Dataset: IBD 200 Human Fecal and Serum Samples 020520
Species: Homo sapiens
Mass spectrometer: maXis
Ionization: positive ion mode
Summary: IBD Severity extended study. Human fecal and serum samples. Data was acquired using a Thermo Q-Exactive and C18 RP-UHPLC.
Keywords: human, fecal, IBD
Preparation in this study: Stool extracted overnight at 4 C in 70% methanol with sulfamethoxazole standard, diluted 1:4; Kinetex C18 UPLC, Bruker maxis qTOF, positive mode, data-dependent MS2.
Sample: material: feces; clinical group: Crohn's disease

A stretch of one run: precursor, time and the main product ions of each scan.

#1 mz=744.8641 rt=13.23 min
**SHORT, 0-8%** 90.9776,158.9648,159.9678,197.0824,242.9433,268.9442,294.9465,308.8887,310.9295,337.9351,362.9277,378.9166,406.8604,446.9041,514.8955,566.8962,582.8777
**MEDIUM, 8-33%** 226.9532,404.9164,472.9014
**TALL, 33-100%** 200.9530,336.9276

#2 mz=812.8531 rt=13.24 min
**SHORT, 0-8%** 123.0398,268.9428,294.9419,306.8977,430.9109,442.8667
**MEDIUM, 8-33%** 158.9671,200.9564,362.9257,378.9142,404.9136,472.9042,473.9050,540.8896
**TALL, 33-100%** 226.9520,336.9272

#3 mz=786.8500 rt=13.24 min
**SHORT, 0-8%** 193.0834,281.1403,295.1717,388.8706
**MEDIUM, 8-33%** 158.9667,174.9554,200.9529,242.9397,306.8981,308.8940,336.9238,362.9295,379.9230,404.9184,444.8629,446.9039,472.8963,514.8907,582.8785
**TALL, 33-100%** 226.9530,310.9308,378.9173

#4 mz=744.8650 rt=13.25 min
**SHORT, 0-8%** 64.9787,90.9788,123.0438,137.0622,181.0867,238.9908,267.1269,268.9473,295.1457,306.8959,337.9336,338.9531,401.8868,514.9064,540.8965,718.7233
**MEDIUM, 8-33%** 158.9625,226.9586,404.9182,472.9109
**TALL, 33-100%** 200.9563,336.9313

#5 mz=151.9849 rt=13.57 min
**SHORT, 0-8%** 51.9400,70.9572,72.9371,85.9456,90.9032
**MEDIUM, 8-33%** 55.9345,68.9344,71.9294
**TALL, 33-100%** 67.9352

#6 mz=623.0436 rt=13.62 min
**SHORT, 0-8%** 125.9928,289.9433,331.9581,351.9638,353.9576,457.9850,478.9866
**MEDIUM, 8-33%** 393.9731,413.9792,415.9732,455.9878,475.9958,541.0079,558.0180
**TALL, 33-100%** 477.9901,540.0063

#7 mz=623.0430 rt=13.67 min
**SHORT, 0-8%** 125.9922,269.9391,289.9428,351.9610,457.9805,559.0184
**MEDIUM, 8-33%** 331.9553,393.9720,413.9769,415.9748,455.9879,475.9957,541.0073,558.0173
**TALL, 33-100%** 477.9901,540.0071

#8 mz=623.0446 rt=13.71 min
**SHORT, 0-8%** 351.9633,413.9776,457.9880,478.9902,559.0226
**MEDIUM, 8-33%** 331.9544,393.9731,415.9718,455.9876,475.9951,541.0084,558.0151
**TALL, 33-100%** 477.9907,540.0065

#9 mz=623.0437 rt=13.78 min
**SHORT, 0-8%** 331.9555,351.9608,353.9603,457.9875,478.9897,559.0198
**MEDIUM, 8-33%** 393.9724,413.9785,415.9751,455.9877,475.9951,541.0104,558.0161
**TALL, 33-100%** 477.9904,540.0068

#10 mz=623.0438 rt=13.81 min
**SHORT, 0-8%** 289.9428,351.9612,373.9619,457.9870,478.9888
**MEDIUM, 8-33%** 331.9540,393.9716,413.9776,415.9714,455.9881,475.9963,541.0081,558.0172
**TALL, 33-100%** 477.9903,540.0067
